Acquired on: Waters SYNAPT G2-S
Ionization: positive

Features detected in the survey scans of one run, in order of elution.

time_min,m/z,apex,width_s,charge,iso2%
1.03,270.109,2.4e3,4,-,-
1.03,121.065,2.2e3,4,-,-
1.03,154.086,1.9e3,6,-,-
1.03,185.042,1.8e3,9,-,-
1.03,119.035,1.4e3,6,-,-
1.03,291.145,1.4e3,3,-,-
1.03,332.077,9.9e2,10,-,-
1.03,137.058,9.7e2,4,-,-
1.03,314.066,5.9e2,8,-,-
1.03,220.919,4.8e2,8,-,-
1.03,277.087,3.5e2,6,-,-
1.05,151.062,5.4e3,3,-,-
1.05,150.055,3.6e3,4,-,-
1.05,616.256,2.6e3,4,-,-
1.05,170.093,2.5e3,3,-,-
1.05,134.028,1.8e3,5,-,-
1.05,286.091,1.6e3,8,-,-
1.05,287.074,1.6e3,8,-,-
1.05,176.037,1.5e3,3,-,-
1.05,267.095,1.5e3,3,-,-
1.05,132.077,6.7e2,18,-,-
1.05,263.887,5.3e2,12,-,-
1.05,111.043,4.4e2,8,-,-
1.05,291.892,4.2e2,13,-,-
1.07,324.104,7.1e3,5,-,-
1.07,659.111,4.0e3,5,-,-
1.07,346.054,2.8e3,4,-,-
1.07,144.066,2.7e3,5,-,-
1.07,186.076,2.6e3,6,-,-
1.07,295.126,9.7e2,5,-,-
1.07,249.872,8.8e2,14,-,-
1.07,202.107,7.1e2,4,-,-
1.07,137.072,6.7e2,12,-,-
1.07,201.124,5.0e2,12,-,-
1.07,260.113,4.4e2,11,-,-
1.07,277.866,4.0e2,12,-,-
1.07,264.143,2.8e2,6,-,-
1.08,108.045,4.9e3,6,-,-
1.08,132.102,4.8e3,6,-,-
1.08,135.030,3.5e3,5,-,-
